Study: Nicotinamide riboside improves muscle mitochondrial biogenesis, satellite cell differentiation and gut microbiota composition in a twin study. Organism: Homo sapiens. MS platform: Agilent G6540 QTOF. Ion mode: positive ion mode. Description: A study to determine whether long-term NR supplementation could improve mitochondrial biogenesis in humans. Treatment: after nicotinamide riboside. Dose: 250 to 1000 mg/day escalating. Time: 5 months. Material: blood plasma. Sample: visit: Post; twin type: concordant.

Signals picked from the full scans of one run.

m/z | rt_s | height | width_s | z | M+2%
145.075 | 305 | 4.7e2 | 8 | - | -
541.448 | 305 | 4.3e2 | 11 | - | -
111.055 | 305 | 3.6e2 | 10 | - | -
210.158 | 306 | 6.9e2 | 3 | - | -
707.493 | 306 | 5.8e2 | 2 | 1 | -
156.113 | 306 | 4.9e2 | 3 | - | -
218.919 | 306 | 4.5e2 | 10 | - | -
663.450 | 306 | 1.1e3 | 4 | 1 | -
226.159 | 306 | 7.2e2 | 23 | - | -
298.024 | 306 | 5.8e2 | 4 | - | -
537.536 | 306 | 5.5e2 | 7 | - | -
170.127 | 306 | 4.7e2 | 4 | - | -
222.114 | 307 | 1.0e3 | 6 | - | -
216.922 | 307 | 8.5e2 | 13 | - | -
174.124 | 307 | 7.7e2 | 26 | - | -
352.896 | 307 | 4.8e2 | 3 | - | -
378.322 | 307 | 4.2e2 | 9 | - | -
140.069 | 307 | 1.4e3 | 5 | - | -
60.080 | 307 | 1.4e3 | 3 | - | -
55.054 | 307 | 1.0e3 | 4 | - | -
103.039 | 307 | 7.1e2 | 4 | - | -
59.060 | 307 | 6.3e2 | 2 | - | -
244.189 | 307 | 4.1e2 | 10 | - | -
296.008 | 308 | 1.9e3 | 3 | - | -
323.217 | 308 | 1.8e3 | 2 | - | -
200.067 | 308 | 7.2e2 | 3 | - | -
217.993 | 308 | 5.5e2 | 3 | - | -
363.992 | 308 | 5.2e2 | 2 | - | -
491.009 | 308 | 4.3e2 | 2 | - | -
154.026 | 309 | 1.5e3 | 3 | - | -
359.121 | 309 | 1.3e3 | 5 | - | -
228.021 | 309 | 8.5e2 | 2 | - | -
386.123 | 309 | 5.3e2 | 3 | - | -
156.947 | 309 | 5.6e2 | 3 | - | -
208.133 | 309 | 4.5e2 | 9 | - | -
228.195 | 310 | 1.0e3 | 19 | - | -
160.108 | 310 | 7.6e2 | 4 | - | -
209.136 | 310 | 6.1e2 | 4 | - | -
469.389 | 310 | 4.9e2 | 21 | - | -
237.169 | 310 | 1.1e3 | 12 | - | -
679.506 | 310 | 4.3e2 | 4 | - | -
217.104 | 310 | 4.1e2 | 10 | - | -
308.293 | 312 | 6.4e2 | 13 | - | -
226.949 | 312 | 6.2e2 | 8 | - | -
333.299 | 312 | 4.5e2 | 4 | - | -
312.323 | 312 | 3.9e2 | 10 | - | -
155.081 | 312 | 3.7e2 | 2 | - | -
212.145 | 312 | 1.1e3 | 12 | - | -
239.148 | 312 | 1.1e3 | 20 | - | -
215.138 | 312 | 5.9e2 | 15 | - | -
169.097 | 312 | 3.7e2 | 10 | - | -
391.283 | 313 | 1.0e3 | 14 | - | -
382.378 | 313 | 9.5e2 | 13 | - | -
435.321 | 313 | 5.8e2 | 8 | - | -
156.114 | 313 | 4.3e2 | 6 | - | -
284.908 | 313 | 7.0e2 | 15 | - | -
339.344 | 313 | 6.8e2 | 11 | - | -
141.066 | 313 | 3.8e2 | 12 | - | -
483.406 | 314 | 1.1e3 | 22 | - | -
414.269 | 314 | 6.6e2 | 9 | - | -
383.389 | 314 | 4.5e2 | 7 | - | -
450.316 | 314 | 4.3e2 | 15 | - | -
122.054 | 315 | 5.4e2 | 29 | - | -
272.232 | 315 | 4.3e2 | 34 | - | -
205.067 | 315 | 2.0e3 | 2 | - | -
222.112 | 315 | 1.0e3 | 27 | - | -
395.355 | 315 | 7.6e2 | 42 | - | -
179.128 | 315 | 4.2e2 | 13 | - | -
165.111 | 315 | 3.7e2 | 6 | - | -
168.123 | 316 | 1.0e3 | 25 | - | -
109.076 | 316 | 4.5e2 | 10 | - | -
226.157 | 317 | 8.5e2 | 8 | - | -
256.174 | 317 | 5.7e2 | 4 | - | -
378.319 | 317 | 5.4e2 | 5 | - | -
453.395 | 317 | 4.8e2 | 16 | - | -
226.187 | 317 | 4.0e2 | 4 | - | -
385.119 | 317 | 9.3e2 | 3 | - | -
82.944 | 317 | 6.5e2 | 3 | - | -
288.083 | 317 | 4.2e2 | 5 | - | -
377.325 | 318 | 8.8e2 | 15 | - | -
155.081 | 318 | 6.5e2 | 23 | - | -
196.126 | 318 | 6.4e2 | 13 | - | -
336.311 | 318 | 6.2e2 | 11 | - | -
212.174 | 318 | 5.5e2 | 4 | - | -
628.495 | 318 | 5.2e2 | 14 | - | -
615.484 | 318 | 4.7e2 | 27 | - | -
157.134 | 318 | 4.5e2 | 9 | - | -
424.361 | 318 | 1.6e3 | 32 | - | -
142.097 | 318 | 8.7e2 | 6 | - | -
585.474 | 318 | 4.5e2 | 8 | - | -
158.092 | 318 | 4.5e2 | 17 | - | -
537.534 | 319 | 5.4e2 | 14 | - | -
319.222 | 319 | 5.2e2 | 9 | - | -
364.304 | 319 | 4.2e2 | 4 | - | -
128.081 | 319 | 3.8e2 | 20 | - | -
413.264 | 320 | 1.7e3 | 21 | - | -
599.231 | 320 | 7.8e2 | 7 | - | -
138.057 | 320 | 6.4e2 | 20 | - | -
457.160 | 320 | 5.3e2 | 6 | - | -
432.118 | 320 | 5.3e2 | 4 | - | -
145.985 | 320 | 5.1e2 | 24 | - | -
587.546 | 320 | 4.3e2 | 7 | - | -
123.044 | 320 | 1.7e3 | 4 | - | -
416.144 | 320 | 1.5e3 | 17 | - | -
223.154 | 320 | 7.9e2 | 23 | - | -
147.044 | 320 | 7.4e2 | 3 | - | -
144.101 | 320 | 7.2e2 | 4 | - | -
392.104 | 320 | 5.0e2 | 12 | - | -
528.195 | 320 | 4.7e2 | 5 | - | -
288.088 | 320 | 4.4e2 | 7 | - | -
501.196 | 321 | 1.6e3 | 18 | - | -
251.183 | 321 | 8.0e2 | 15 | - | -
227.173 | 321 | 7.9e2 | 6 | - | -
221.096 | 321 | 7.8e2 | 3 | - | -
209.139 | 321 | 5.3e2 | 9 | - | -
210.160 | 321 | 4.2e2 | 7 | - | -
472.175 | 321 | 4.0e2 | 4 | - | -
289.070 | 321 | 3.7e2 | 10 | - | -
570.457 | 321 | 1.4e3 | 96 | - | -
211.069 | 321 | 6.7e2 | 3 | - | -
428.336 | 321 | 3.9e2 | 7 | - | -
412.082 | 321 | 3.8e2 | 4 | - | -
72.081 | 321 | 3.7e2 | 5 | - | -
413.080 | 322 | 8.7e2 | 5 | - | -
309.226 | 322 | 7.3e2 | 10 | - | -
146.083 | 322 | 4.6e2 | 6 | - | -
173.128 | 322 | 3.7e2 | 7 | - | -
276.144 | 323 | 1.8e3 | 2 | - | -
295.211 | 323 | 6.3e2 | 16 | - | -
377.318 | 323 | 6.1e2 | 12 | - | -
80.948 | 323 | 1.4e3 | 13 | - | -
367.141 | 323 | 8.8e2 | 2 | - | -
174.122 | 323 | 7.4e2 | 5 | - | -
358.305 | 323 | 5.2e2 | 13 | - | -
435.317 | 323 | 4.6e2 | 8 | - | -
212.175 | 323 | 4.3e2 | 23 | - | -
407.332 | 323 | 4.3e2 | 8 | - | -
266.172 | 324 | 1.3e3 | 14 | 1 | -
266.223 | 324 | 5.6e2 | 9 | - | -
164.929 | 324 | 3.9e2 | 4 | - | -
333.298 | 324 | 5.7e2 | 20 | - | -
237.166 | 324 | 5.7e2 | 10 | - | -
644.491 | 324 | 4.7e2 | 42 | - | -
143.082 | 324 | 3.9e2 | 6 | - | -
244.189 | 324 | 3.9e2 | 12 | - | -
198.127 | 325 | 2.0e3 | 48 | - | -
359.123 | 325 | 1.8e3 | 18 | 1 | -
220.030 | 325 | 1.5e3 | 12 | - | -
413.083 | 325 | 1.4e3 | 12 | - | -
685.432 | 325 | 1.0e3 | 20 | - | -
316.318 | 325 | 4.4e2 | 9 | - | -
231.085 | 325 | 4.0e2 | 6 | - | -
221.027 | 326 | 1.2e3 | 12 | - | -
199.126 | 326 | 9.2e2 | 4 | - | -
483.405 | 326 | 7.5e2 | 12 | - | -
388.355 | 326 | 5.7e2 | 5 | - | -
148.096 | 326 | 5.4e2 | 12 | - | -
185.126 | 326 | 4.1e2 | 4 | - | -
406.328 | 326 | 1.2e3 | 16 | - | -
228.196 | 326 | 8.0e2 | 9 | - | -
241.129 | 326 | 7.6e2 | 3 | - | -
198.160 | 326 | 6.2e2 | 12 | - | -
528.196 | 326 | 5.6e2 | 7 | - | -
163.060 | 326 | 4.3e2 | 8 | - | -
429.053 | 326 | 3.6e2 | 6 | - | -
407.074 | 327 | 8.3e2 | 9 | - | -
176.140 | 327 | 5.0e2 | 16 | - | -
171.185 | 327 | 4.2e2 | 18 | - | -
89.067 | 327 | 4.2e2 | 5 | - | -
105.042 | 328 | 1.4e3 | 12 | - | -
288.086 | 328 | 4.4e2 | 3 | - | -
679.506 | 328 | 4.0e2 | 13 | - | -
79.990 | 328 | 8.2e2 | 4 | - | -
188.103 | 328 | 7.7e2 | 4 | - | -
138.059 | 328 | 6.2e2 | 7 | - | -
450.317 | 328 | 4.9e2 | 10 | - | -
256.176 | 328 | 4.8e2 | 3 | - | -
158.092 | 328 | 3.8e2 | 7 | - | -
145.097 | 329 | 1.1e3 | 4 | - | -
375.136 | 329 | 6.1e2 | 2 | - | -
174.123 | 329 | 5.0e2 | 13 | - | -
224.095 | 329 | 4.7e2 | 12 | - | -
105.073 | 329 | 4.3e2 | 10 | - | -
139.050 | 329 | 4.2e2 | 9 | - | -
195.073 | 329 | 2.0e3 | 4 | - | -
391.101 | 329 | 1.7e3 | 14 | - | -
217.055 | 329 | 7.1e2 | 2 | - | -
82.945 | 329 | 6.0e2 | 13 | - | -
390.104 | 329 | 5.8e2 | 5 | - | -
145.051 | 329 | 5.0e2 | 3 | - | -
412.085 | 329 | 4.4e2 | 4 | - | -
330.099 | 329 | 3.9e2 | 5 | - | -
195.184 | 329 | 3.7e2 | 4 | - | -
156.113 | 329 | 3.6e2 | 5 | - | -
362.330 | 330 | 7.4e2 | 15 | - | -
208.134 | 330 | 6.1e2 | 25 | - | -
211.048 | 330 | 4.1e2 | 3 | - | -
265.023 | 331 | 5.6e2 | 4 | - | -
180.087 | 331 | 1.4e3 | 11 | - | -
221.024 | 331 | 1.3e3 | 3 | - | -
114.055 | 331 | 6.2e2 | 16 | - | -
388.350 | 331 | 5.5e2 | 4 | - | -
165.112 | 331 | 4.3e2 | 4 | - | -
339.342 | 332 | 7.5e2 | 4 | - | -
686.436 | 332 | 7.0e2 | 21 | - | -
502.198 | 332 | 6.8e2 | 13 | - | -
334.135 | 332 | 5.8e2 | 15 | - | -
111.055 | 332 | 5.7e2 | 9 | - | -
161.091 | 332 | 5.6e2 | 4 | - | -
322.283 | 332 | 4.7e2 | 5 | - | -
702.531 | 332 | 4.5e2 | 9 | - | -
394.162 | 332 | 4.3e2 | 10 | - | -
537.527 | 332 | 4.3e2 | 4 | - | -
134.966 | 332 | 4.7e2 | 29 | - | -
407.334 | 332 | 4.2e2 | 6 | - | -
173.128 | 334 | 1.1e3 | 4 | - | -
614.482 | 334 | 1.0e3 | 107 | - | -
189.088 | 334 | 3.9e2 | 8 | - | -
300.199 | 334 | 4.1e2 | 6 | - | -
463.976 | 335 | 1.3e3 | 3 | - | -
237.973 | 335 | 3.7e2 | 3 | - | -
148.004 | 335 | 2.2e3 | 3 | - | -
441.996 | 335 | 2.1e3 | 3 | - | -
251.037 | 335 | 1.8e3 | 2 | - | -
567.010 | 335 | 1.1e3 | 2 | - | -
588.991 | 335 | 1.0e3 | 2 | - | -
143.048 | 335 | 3.7e2 | 2 | - | -
295.001 | 336 | 2.0e3 | 3 | - | -
316.982 | 336 | 1.5e3 | 3 | - | -
380.339 | 336 | 9.8e2 | 4 | - | -
231.083 | 336 | 7.7e2 | 4 | - | -
212.103 | 336 | 6.9e2 | 2 | - | -
187.059 | 336 | 6.3e2 | 4 | - | -
322.286 | 336 | 4.4e2 | 12 | - | -
203.105 | 337 | 5.4e2 | 2 | - | -
615.479 | 337 | 4.0e2 | 2 | - | -
57.033 | 337 | 3.9e2 | 16 | - | -
156.114 | 337 | 4.3e2 | 3 | - | -
557.441 | 337 | 4.2e2 | 11 | - | -
409.370 | 337 | 4.1e2 | 4 | - | -
664.449 | 337 | 3.7e2 | 5 | - | -
382.378 | 338 | 1.1e3 | 10 | - | -
217.106 | 339 | 5.7e2 | 6 | - | -
122.055 | 339 | 5.6e2 | 21 | - | -
237.167 | 339 | 5.3e2 | 15 | - | -
436.332 | 339 | 3.8e2 | 4 | - | -
226.160 | 339 | 7.9e2 | 23 | - | -
362.924 | 340 | 1.4e3 | 4 | - | -
105.042 | 340 | 1.2e3 | 2 | - | -
173.078 | 340 | 1.1e3 | 4 | - | -
360.321 | 340 | 9.4e2 | 5 | 1 | -
216.921 | 340 | 8.8e2 | 2 | - | -
125.032 | 340 | 7.1e2 | 3 | - | -
352.895 | 340 | 4.6e2 | 4 | - | -
685.428 | 340 | 4.4e2 | 4 | - | -
413.265 | 340 | 1.9e3 | 4 | - | -
158.964 | 340 | 1.9e3 | 4 | - | -
294.938 | 340 | 1.6e3 | 2 | - | -
90.976 | 340 | 1.6e3 | 3 | - | -
498.899 | 340 | 1.2e3 | 2 | - | -
144.063 | 340 | 1.0e3 | 6 | - | -
380.333 | 340 | 9.1e2 | 5 | - | -
250.177 | 340 | 7.5e2 | 5 | - | -
559.513 | 340 | 4.6e2 | 2 | - | -
450.316 | 341 | 4.8e2 | 6 | - | -
189.123 | 342 | 9.2e2 | 3 | - | -
364.341 | 342 | 9.0e2 | 48 | - | -
145.986 | 342 | 5.0e2 | 13 | - | -
133.982 | 342 | 3.7e2 | 3 | - | -
56.049 | 342 | 1.6e3 | 5 | - | -
377.325 | 342 | 7.8e2 | 16 | - | -
146.079 | 342 | 4.8e2 | 4 | - | -
145.076 | 342 | 4.7e2 | 27 | - | -
312.360 | 342 | 4.2e2 | 5 | - | -
231.145 | 343 | 1.5e3 | 2 | - | -
784.526 | 343 | 7.7e2 | 5 | - | -
276.196 | 343 | 4.8e2 | 4 | - | -
282.279 | 343 | 4.1e2 | 3 | - | -
209.136 | 343 | 3.8e2 | 6 | - | -
556.440 | 343 | 1.0e3 | 15 | - | -
203.102 | 343 | 7.9e2 | 8 | - | -
155.081 | 343 | 6.3e2 | 15 | - | -
103.049 | 343 | 4.4e2 | 14 | - | -
111.091 | 343 | 4.1e2 | 9 | - | -
615.484 | 343 | 3.8e2 | 9 | - | -
409.369 | 343 | 3.8e2 | 12 | - | -
527.434 | 344 | 8.8e2 | 6 | - | -
134.967 | 344 | 5.8e2 | 8 | - | -
339.033 | 344 | 4.9e2 | 6 | - | -
785.530 | 345 | 5.2e2 | 4 | - | -
436.339 | 345 | 4.9e2 | 10 | - | -
317.058 | 345 | 4.5e2 | 5 | - | -
336.311 | 345 | 7.2e2 | 6 | - | -
347.317 | 345 | 6.2e2 | 5 | - | -
213.196 | 345 | 5.9e2 | 7 | - | -
243.288 | 345 | 5.1e2 | 12 | - | -
165.112 | 345 | 3.9e2 | 14 | - | -
203.139 | 346 | 1.0e3 | 2 | - | -
150.113 | 346 | 7.2e2 | 13 | - | -
148.096 | 346 | 5.7e2 | 7 | - | -
439.381 | 346 | 7.3e2 | 65 | - | -
143.118 | 346 | 7.1e2 | 18 | - | -
136.048 | 347 | 1.8e3 | 2 | - | -
249.155 | 347 | 1.3e3 | 2 | - | -
136.112 | 347 | 9.6e2 | 3 | - | -
316.319 | 347 | 6.4e2 | 2 | - | -
378.318 | 347 | 4.1e2 | 9 | - | -
129.103 | 348 | 1.1e3 | 2 | - | -
227.173 | 348 | 1.0e3 | 16 | - | -
159.114 | 348 | 5.9e2 | 5 | - | -
541.448 | 348 | 5.0e2 | 27 | - | -
312.325 | 348 | 6.5e2 | 9 | - | -
276.194 | 348 | 5.8e2 | 8 | - | -
242.222 | 348 | 4.9e2 | 7 | - | -
425.364 | 348 | 4.7e2 | 8 | - | -
311.314 | 349 | 6.7e2 | 9 | - | -
333.301 | 349 | 4.6e2 | 11 | - | -
212.104 | 350 | 8.8e2 | 3 | - | -
317.053 | 350 | 4.5e2 | 13 | - | -
142.946 | 350 | 4.2e2 | 4 | - | -
688.519 | 350 | 4.1e2 | 6 | - | -
153.101 | 350 | 4.0e2 | 4 | - | -
157.170 | 350 | 1.4e3 | 34 | - | -
284.295 | 350 | 1.3e3 | 41 | - | -
180.087 | 350 | 8.8e2 | 15 | - | -
244.192 | 350 | 8.0e2 | 7 | - | -
428.384 | 350 | 5.7e2 | 13 | - | -
237.231 | 350 | 4.7e2 | 31 | - | -
141.066 | 350 | 4.4e2 | 9 | - | -
86.060 | 351 | 1.3e3 | 2 | - | -
380.337 | 351 | 1.1e3 | 67 | - | -
752.502 | 351 | 6.7e2 | 3 | - | -
142.097 | 351 | 6.7e2 | 2 | - | -
497.424 | 351 | 5.1e2 | 49 | - | -
56.049 | 351 | 8.9e2 | 5 | - | -
394.165 | 351 | 7.5e2 | 13 | - | -
138.059 | 351 | 6.1e2 | 4 | - | -
416.144 | 351 | 4.1e2 | 6 | - | -
211.106 | 352 | 7.1e2 | 3 | - | -
276.198 | 352 | 6.5e2 | 5 | - | -
571.464 | 352 | 5.6e2 | 9 | - | -
210.161 | 352 | 5.5e2 | 5 | - | -
282.281 | 352 | 4.3e2 | 7 | - | -
185.128 | 352 | 4.1e2 | 5 | - | -
600.474 | 353 | 5.9e2 | 7 | - | -
234.223 | 353 | 4.7e2 | 10 | - | -
256.174 | 353 | 4.6e2 | 11 | - | -
453.395 | 353 | 4.3e2 | 15 | - | -
132.102 | 353 | 1.3e3 | 27 | - | -
377.329 | 353 | 5.0e2 | 8 | - | -
198.089 | 354 | 1.1e3 | 2 | - | -
322.286 | 354 | 4.8e2 | 12 | - | -
365.346 | 354 | 4.0e2 | 5 | - | -
149.024 | 354 | 4.5e2 | 6 | - | -
171.149 | 354 | 3.8e2 | 6 | - | -
140.044 | 355 | 5.8e2 | 2 | - | -
416.150 | 355 | 4.5e2 | 12 | - | -
213.195 | 356 | 4.8e2 | 4 | - | -
425.366 | 356 | 4.6e2 | 13 | - | -
664.457 | 356 | 7.4e2 | 23 | - | -
276.195 | 356 | 7.2e2 | 10 | - | -
123.055 | 356 | 4.4e2 | 18 | - | -
139.050 | 356 | 4.0e2 | 20 | - | -
148.113 | 356 | 3.8e2 | 4 | - | -
308.294 | 357 | 9.8e2 | 18 | - | -
584.472 | 357 | 7.3e2 | 9 | - | -
383.401 | 357 | 7.3e2 | 6 | - | -
227.171 | 357 | 6.9e2 | 4 | - | -
513.420 | 357 | 5.2e2 | 20 | - | -
226.179 | 357 | 4.9e2 | 4 | - | -
173.078 | 357 | 4.5e2 | 7 | - | -
383.397 | 357 | 9.0e2 | 16 | - | -
483.409 | 358 | 9.6e2 | 30 | - | -
239.150 | 358 | 7.2e2 | 13 | - | -
243.208 | 358 | 5.3e2 | 6 | - | -
679.510 | 358 | 4.8e2 | 36 | - | -
363.310 | 358 | 4.5e2 | 10 | - | -
174.123 | 358 | 3.8e2 | 9 | - | -
198.160 | 359 | 1.0e3 | 6 | - | -
157.133 | 359 | 7.6e2 | 20 | - | -
208.134 | 359 | 5.8e2 | 17 | - | -
282.278 | 359 | 4.7e2 | 6 | - | -
143.154 | 359 | 4.3e2 | 5 | - | -
181.170 | 359 | 3.7e2 | 12 | - | -
90.935 | 359 | 3.6e2 | 27 | - | -
56.049 | 359 | 1.4e3 | 4 | - | -
176.103 | 359 | 7.8e2 | 12 | - | -
173.092 | 359 | 5.4e2 | 4 | - | -
251.187 | 359 | 3.9e2 | 7 | - | -
164.029 | 360 | 1.8e3 | 4 | - | -
193.143 | 360 | 8.1e2 | 14 | - | -
146.080 | 360 | 4.3e2 | 9 | - | -
279.159 | 360 | 3.9e2 | 13 | - | -
189.088 | 361 | 6.3e2 | 18 | - | -
189.123 | 361 | 5.7e2 | 2 | - | -
266.223 | 361 | 5.2e2 | 6 | - | -
197.090 | 361 | 9.7e2 | 3 | - | -
923.014 | 361 | 6.2e2 | 6 | - | -
243.286 | 361 | 6.2e2 | 5 | - | -
116.071 | 361 | 5.2e2 | 22 | - | -
